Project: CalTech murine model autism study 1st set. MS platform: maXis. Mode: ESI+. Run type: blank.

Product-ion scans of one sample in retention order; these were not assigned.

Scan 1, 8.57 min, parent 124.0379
124.0388 100
78.0309 4
115.9596 4
80.0479 2
115.9400 2
113.9418 2
113.9599 1
99.9482 1
116.9717 1

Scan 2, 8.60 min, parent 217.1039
217.1055 100
133.9309 16
176.9534 12
153.9329 11
176.9864 8
135.9176 8
151.9379 8
133.9811 6
98.9777 6
179.9965 6
134.8827 5
113.9821 4
140.0016 4
149.0106 4
156.8885 4
174.8425 4
152.9387 4
159.9446 3
174.9934 3
174.9552 3
191.0681 3
192.8206 3

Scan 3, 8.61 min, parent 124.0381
124.0372 100
113.9613 4
109.9427 3
100.0282 2
115.9373 1

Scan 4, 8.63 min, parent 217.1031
217.1012 100
133.9286 21
174.9549 16
134.9304 11
151.9345 10
205.1301 8
135.9243 7
176.9413 6
175.9487 6
116.9855 6
170.9008 5
199.0911 5
194.9779 4
210.9833 4
173.9184 4
134.9607 4
177.9570 4
134.8791 3
140.9940 3

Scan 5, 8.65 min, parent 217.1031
217.1038 100
133.9297 18
174.9580 11
176.9684 8
151.9426 7
134.9961 5
148.0028 5
152.9512 5
177.0147 5
194.1093 5
174.1005 5
199.9376 5
176.9484 5
111.1182 4
192.9830 4
169.9432 4
153.9358 3
201.9782 3
213.0073 3
209.8639 3
116.9827 3
210.8725 2

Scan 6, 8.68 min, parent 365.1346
365.1319 100
348.9128 12
236.1339 11
281.9092 10
252.1315 9
341.6708 9
166.8734 9
347.1711 9
289.2060 8
290.8014 6
208.9292 6
212.8412 6
251.1007 6
265.0964 6
162.9025 6
260.0497 6
184.9419 5
267.1614 5
331.1347 5
363.1535 4

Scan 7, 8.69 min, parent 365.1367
365.1322 100
332.2173 6
362.9528 4
328.1747 4
172.8515 4
363.2481 3
325.0737 3
332.7180 3
349.0890 3
166.9393 3
258.8497 3
323.8352 3
283.9242 3
134.9273 3
327.8193 3
333.0568 3
341.0155 2
132.9883 2
154.0628 2
171.8943 2
341.8973 2
229.0160 2

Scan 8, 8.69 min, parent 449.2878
449.2871 100
420.7765 4
193.0524 4
199.0907 4
280.9180 4
420.2001 4
417.3161 4
427.3345 4
189.8312 4
403.1672 4
390.1305 3
275.9725 3
405.8672 3
169.9147 3
307.1387 3
215.0879 3
425.9046 3
447.2881 3
415.3509 3
292.2952 3
391.2115 3
447.3226 3

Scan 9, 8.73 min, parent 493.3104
493.3113 100
311.7776 20
491.2995 20
184.0733 18
141.0529 17
276.1746 17
232.1773 17
297.0295 17
294.1854 16
362.0222 15
404.3293 15
443.7356 15
115.9631 14
233.0247 14
339.2164 14
404.3832 14
321.2989 14
386.4130 14
274.2911 13
205.8875 13
317.2028 13
423.3188 13

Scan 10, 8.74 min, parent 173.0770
173.0754 100
131.9298 22
133.9270 20
149.9420 14
135.9803 9
153.9527 9
161.0766 8
131.9490 7
132.9599 7
158.1039 7
159.0569 7
92.9033 3

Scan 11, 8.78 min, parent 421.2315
421.2336 100
321.1400 19
371.2610 12
371.7715 9
146.9779 9
380.7527 8
238.8188 6
341.1730 5
171.0173 5
335.0244 5
338.2133 5
363.6959 5
323.1800 5
335.1693 5
162.9539 5
412.2226 5
309.1774 4
337.2105 4
371.9682 4
259.8199 4
362.7599 4
373.2535 4

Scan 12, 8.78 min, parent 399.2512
399.2479 100
299.1625 56
184.0730 47
337.2028 45
199.0706 34
379.2577 15
396.2667 15
380.2545 14
389.2522 12
209.0808 11
356.9451 11
353.3851 11
300.1662 10
278.8515 10
331.2110 10
371.7664 10
373.9231 10
378.2661 10
319.1989 10
363.9489 10
80.9463 9
259.9828 9

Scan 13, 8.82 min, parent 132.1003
132.1001 100
86.0960 76
111.0159 35
100.0161 18
90.9093 14
118.9065 12
122.0207 8
90.9293 8

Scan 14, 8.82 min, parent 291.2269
291.2289 100
248.0764 13
266.9572 13
225.0435 12
264.1388 11
173.0062 11
188.8868 10
275.9388 10
120.9565 9
174.8914 9
262.8051 7
202.8687 7
233.8909 7
245.9501 6
269.9833 6

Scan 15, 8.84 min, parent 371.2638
371.2674 100
362.2565 28
184.0773 21
155.1475 21
141.1198 19
162.9552 17
247.9465 15
111.1155 13
318.9406 13
369.3029 13
288.9212 13
244.0142 12
118.9182 11
198.9579 11
292.2625 11
216.9779 10
241.0243 10
265.2785 10
231.0827 10
362.7547 10
237.0926 9
180.9592 9

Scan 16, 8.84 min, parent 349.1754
349.1777 100
184.0728 18
329.2941 9
255.0036 8
200.8869 7
121.0323 6
177.0231 6
328.3918 6
166.9144 6
217.9189 6
327.1906 6
157.0818 6
176.0207 6
262.9412 6
347.2567 5
281.0937 5
162.8960 5
265.8803 5
313.0374 5
270.7916 4
224.8689 3
330.2236 3

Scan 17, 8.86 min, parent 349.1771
349.1768 100
188.0306 16
325.9066 12
123.1147 10
201.8767 10
280.9507 10
296.8564 10
155.0068 9
203.8621 9
306.9179 9
153.1239 9
347.1519 9
152.0957 9
250.9246 9
126.9707 8
177.0038 8
207.0453 8
269.9450 8
306.9950 8
224.0702 8
323.9254 8
347.2505 8

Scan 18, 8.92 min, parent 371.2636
371.2634 100
168.0569 22
222.0184 19
258.1527 19
252.9457 18
362.7568 18
162.9447 17
369.2939 17
324.8129 17
264.2671 16
123.1142 16
184.9527 16
261.1588 16
180.9537 15
259.0872 15
86.0933 14
212.1173 14
352.2856 13
118.9130 12
198.9587 12
310.9079 12
315.9366 11

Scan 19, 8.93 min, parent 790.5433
649.5195 100
184.0730 94
790.5410 82
605.5513 62
650.5251 49
606.5511 35
603.5405 15
788.6249 13
787.5262 13
787.6052 13
265.2469 12
264.2675 10
124.9973 10
185.0736 9
786.5865 8
604.5426 8
641.8654 8
489.8211 8
186.0762 7
355.2928 7
199.1493 6
341.3046 6

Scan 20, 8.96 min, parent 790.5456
649.5162 100
184.0731 62
605.5541 60
790.5428 53
650.5199 48
606.5493 23
603.5372 13
651.5276 13
788.6363 12
787.6008 10
788.5410 8
121.1038 8
341.3002 8
149.1311 7
119.0854 7
787.6716 6
93.0674 6
157.0965 6
786.6323 5
385.2764 5
604.5389 5
267.2694 5

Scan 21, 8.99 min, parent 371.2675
371.2711 100
162.9459 28
141.9859 15
258.0413 15
109.0875 15
366.9599 15
81.0671 14
174.9056 14
362.2511 14
93.0726 13
362.7573 13
270.2031 12
313.0384 12
80.9489 12
352.1264 12
200.0317 10
276.0564 10
356.3083 10
359.2466 10
136.9280 10
184.0721 10
368.9141 10

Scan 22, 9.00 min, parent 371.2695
162.9470 100
186.2195 98
310.9019 95
198.9642 93
214.0796 85
255.8840 85
165.1559 83
362.2651 73
331.0190 71
362.7589 68
235.0968 63
245.9261 63
340.4113 63
360.8707 63
186.9989 61
264.2683 61
325.9239 61
369.7314 61
315.1992 59
369.3008 59
84.9599 54
283.0367 51

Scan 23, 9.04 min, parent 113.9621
113.9636 100
100.9344 12
111.0156 10
100.0021 9
99.0051 5

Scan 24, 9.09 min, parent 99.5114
97.0088 100
88.0048 87
78.9986 52
87.9582 22
77.9972 22
98.0070 19
86.9967 17
74.9352 10

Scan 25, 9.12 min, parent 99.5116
88.0039 100
86.9907 48
98.0036 43
96.0090 37
87.0031 35
78.9982 31
97.0086 30
97.0290 28

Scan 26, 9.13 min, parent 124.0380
124.0377 100
115.9634 10
113.9659 6
83.9292 4
80.0497 3
102.0221 2
122.0196 2
114.9507 2
113.0352 2
100.0307 2
78.0299 2

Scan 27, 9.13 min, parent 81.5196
79.0184 100
79.1968 5

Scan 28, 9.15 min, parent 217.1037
217.1015 100
133.9323 18
135.9269 18
181.0993 8
161.1184 8
175.0371 8
194.0033 7
192.9078 7
158.0282 7
135.0901 6
113.9595 6
210.8827 6
183.8495 5
139.9841 5
194.9750 5
177.0249 5

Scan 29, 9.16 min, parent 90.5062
88.0034 100
87.0033 63
77.9975 39
78.9981 28
82.9936 10
83.9965 10
89.0006 9
79.0198 8

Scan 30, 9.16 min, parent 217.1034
217.1013 100
135.9234 33
133.9295 20
151.9374 18
174.9586 15
134.9576 11
176.9536 10
190.9908 7
140.0051 6
156.8889 6
194.9810 6
151.9660 5
131.9510 4

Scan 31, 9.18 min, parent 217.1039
217.1053 100
133.9280 33
135.9251 28
132.9267 9
174.9547 9
177.1089 8
140.9877 8
170.0078 8
108.0019 8
158.0446 7
191.0588 7
151.9405 6
202.0751 6
158.0078 6
197.8434 6
139.0115 6
153.9314 5
192.9545 5
176.9514 4
158.0796 4

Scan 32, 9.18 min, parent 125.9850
84.9591 100
115.9650 75
103.1397 41
116.9675 24
125.9866 23
112.9512 12

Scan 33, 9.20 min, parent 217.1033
217.1065 100
135.9249 28
176.9534 19
133.9302 10
192.9615 8
174.9509 8
151.9865 6
155.0905 6
135.0011 5
151.9373 5
185.0129 5
158.0166 4
161.0591 4
153.9334 4
131.9679 4
178.1324 4
198.9085 4
204.0580 4
211.8856 3
194.8765 3
137.9527 2

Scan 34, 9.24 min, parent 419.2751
419.2798 100
371.2636 9
401.2389 7
389.2500 7
416.7840 6
417.2673 6
380.2596 6
378.7567 6
343.1387 5
184.0693 5
347.9452 5
350.8903 5
297.1664 5
372.2762 5
394.2151 5
258.0212 4
362.2566 4
183.0076 4
266.1511 4
330.0563 4
413.8672 4
380.7430 4

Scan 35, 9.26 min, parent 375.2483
375.2502 100
125.0272 10
359.1678 8
282.2439 7
334.9461 7
224.9246 7
273.8651 6
311.2841 6
334.9945 5
228.8323 5
370.2546 5
118.9192 5
239.0498 5
267.2676 5
285.1245 5
229.8907 4
335.1279 4
261.0731 4
136.9301 4

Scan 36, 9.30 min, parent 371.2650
371.2639 100
362.2575 21
180.9596 15
133.0838 14
167.0300 12
332.1102 12
143.0693 12
149.0905 11
327.8737 11
237.1357 11
81.0666 11
184.0811 11
220.1388 11
287.1071 11
340.8765 11
369.7401 10
162.9461 10
118.9150 10
185.0792 9
238.0154 9
241.0349 9
348.9444 9

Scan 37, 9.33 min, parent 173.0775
173.0800 100
151.9371 24
131.9360 18
160.9937 16
149.9586 16
133.0024 14
150.9662 14
158.9386 12
127.0661 12
143.9716 11
90.9478 10
155.9729 8
148.9371 8
163.9684 6
167.9692 5

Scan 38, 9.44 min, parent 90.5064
88.0041 100
87.0027 98
78.0000 33
78.9972 11
79.0151 11
89.0036 9
79.9957 8
87.0747 6
83.9949 5

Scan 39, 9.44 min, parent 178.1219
178.1202 100
125.9656 11
119.0459 11
136.9275 9
149.1082 9
159.0115 8
173.9974 8
122.0517 7
118.0481 7
160.0634 6
154.9403 6
91.0542 5

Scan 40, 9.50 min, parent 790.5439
184.0729 100
649.5201 75
790.5449 49
605.5469 48
650.5206 31
606.5519 23
787.5960 19
788.6133 18
786.6012 12
651.5197 8
121.0995 8
341.2998 7
787.4039 7
788.5336 7
185.0719 6
649.4514 6
264.2660 5
787.9241 5
607.2281 4
265.2506 4
444.2327 4
95.0853 4

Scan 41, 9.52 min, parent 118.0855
118.0835 100
94.9415 11

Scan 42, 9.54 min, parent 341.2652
341.2631 100
275.9077 23
307.8995 15
274.8192 12
308.1899 12
301.8535 12
131.0030 12
184.0732 12
156.8956 11
172.8651 10
297.8780 9
294.0190 7
298.2386 7
339.2039 5

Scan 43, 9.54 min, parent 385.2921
385.2899 100
237.1503 16
184.0726 15
338.3524 14
163.0140 14
250.9156 13
329.2158 13
140.8946 12
376.2692 12
205.9204 11
382.9810 11
180.9528 11
280.9904 11
265.1791 10
383.1307 9
265.1074 9
344.8917 8
302.9721 8
148.9574 8
302.0689 8
383.3340 8
117.9774 7

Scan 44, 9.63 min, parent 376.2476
376.2478 100
347.0152 6
374.2503 6
203.0611 6
152.9007 5
303.1751 5
366.7635 5
248.1809 5
317.8664 4
328.0117 4
259.0355 4
320.2334 4
217.1011 4
277.8841 4
361.2610 4
373.0055 4
284.9565 4
86.1046 4
242.8476 4
333.8977 4
228.9342 3
264.2466 3

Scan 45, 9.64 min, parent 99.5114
88.0041 100
87.0020 86
97.0116 69
90.0361 31
97.9972 26
78.9984 24
93.9976 23
77.9967 16
90.1052 11
89.9729 9

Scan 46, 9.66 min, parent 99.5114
87.0056 100
97.0080 72
89.0041 39
82.9954 31
88.0058 23
88.0197 23

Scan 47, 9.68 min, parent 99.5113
97.0082 100
96.0075 56
87.0043 46
88.0038 29
97.0275 26
78.9973 22
91.0083 20
79.9966 19
90.9483 15

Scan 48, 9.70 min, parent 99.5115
87.0035 100
88.0213 37
83.9960 30
88.0041 30
97.0098 26
82.0658 23

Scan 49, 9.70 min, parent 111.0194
88.0033 100
97.0085 77
100.0118 49
98.0026 48
87.0045 48
78.9979 47
109.0190 38
77.9991 35
99.0136 24
91.0113 16
83.9952 14
91.0233 13
100.0895 12
90.0034 12
89.0011 11
84.9939 11
87.1016 8
92.0611 7
107.1245 5

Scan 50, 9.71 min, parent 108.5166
87.0028 100
98.0139 36
77.9961 24
100.0163 24
95.9944 24
96.0116 20
86.0057 18
97.0090 18
102.0217 18
99.9449 12
96.1191 7

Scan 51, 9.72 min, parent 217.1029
217.1045 100
133.9289 32
173.9609 19
135.9246 15
166.0176 14
151.9458 11
134.9247 10
174.9636 10
136.0974 9
159.0951 9
194.9990 9
102.9399 8
148.0881 8
198.1850 8
194.9711 8
176.9670 7
215.0547 7
175.0943 6
151.9813 6
153.9735 5
192.9809 5

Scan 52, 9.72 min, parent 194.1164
194.1196 100
135.0421 13
110.9479 6
146.9720 5

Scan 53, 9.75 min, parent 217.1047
217.1025 100
174.9552 17
135.9253 10
195.1435 8
133.9280 7
174.8517 7
121.0959 6
209.9722 6
122.0738 5
189.0831 5
200.1608 5
176.9442 5
194.9846 5
151.9405 5
177.9484 4

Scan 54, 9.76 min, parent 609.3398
609.3411 100
508.9029 10
425.3186 8
319.0083 7
321.0112 7
219.0729 7
345.2030 7
607.3351 6
274.9013 6
235.7594 6
422.7484 6
184.0712 5
364.1940 5
569.0883 5
196.1796 5
262.8187 5
589.2281 5
385.1789 5
387.1540 5
451.7383 5
163.0285 5
312.0429 5

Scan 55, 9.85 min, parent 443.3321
443.3351 100
411.2658 9
400.7488 7
271.9791 7
410.7611 6
383.1747 6
125.1362 5
202.9765 5
304.2162 5
174.9148 5
177.0275 5
269.1122 5
351.2187 5
402.7755 5
185.8923 5
192.0422 5
229.0462 5
421.2726 5
425.2678 5
380.2731 5
380.8575 5
246.8485 4

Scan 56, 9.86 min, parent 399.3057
399.3050 100
370.2463 10
379.2619 10
370.7489 9
380.2458 9
378.7454 7
319.1526 7
238.0958 6
319.1959 6
388.2542 6
311.1680 6
218.9474 5
397.2338 5
317.1874 5
184.0718 5
389.2597 5
160.9926 5
355.1364 5
195.1380 4
313.1963 4
388.7596 4
397.3454 4

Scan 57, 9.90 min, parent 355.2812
355.2787 100
331.3152 18
146.9956 12
116.0590 11
337.3010 11
155.1158 10
344.2849 10
254.8034 9
85.0958 8
176.1360 8
159.1205 8
297.8181 8
353.2299 8
233.1930 7
266.2682 7
335.1777 7
265.2649 6
338.3336 6
353.2725 6

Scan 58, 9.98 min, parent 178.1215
178.1198 100
119.0473 22
135.9247 16
120.0505 9
84.9586 7
140.9971 7
98.9755 6
121.0506 6
91.0520 5
169.9811 5
159.0058 5
153.9150 4

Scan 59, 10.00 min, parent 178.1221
178.1204 100
119.0533 24
135.9236 22
137.9181 17
138.1037 11
155.9734 10
118.9459 9
136.9236 9
147.0798 8
149.0118 7
159.9443 6
161.0462 6
153.9294 6
94.8982 5

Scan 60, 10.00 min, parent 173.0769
173.0760 100
130.0596 21
113.9692 12
79.0121 9
87.0403 9
155.9716 9
110.9784 8
131.9256 8
170.9773 7
142.9547 6

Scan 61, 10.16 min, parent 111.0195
88.0035 100
97.0082 66
106.0130 22
78.9985 22
100.0288 16
89.0045 14
97.9992 14
92.9942 11
99.0121 11
87.0027 10
77.9644 8
82.9833 8
90.0046 8
100.0132 7
101.0032 6
92.9807 4
93.1183 4

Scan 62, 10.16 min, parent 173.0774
173.0755 100
94.9455 9
150.9713 9
154.9268 8
128.1035 8
153.9583 7
155.9673 6
149.9608 5
164.1275 5
133.9281 5

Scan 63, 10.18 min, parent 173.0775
173.0753 100
167.9715 14
133.9252 9
125.9631 9
104.9915 7
155.9698 7
132.9614 7
131.9234 6
142.9476 5
153.9538 5
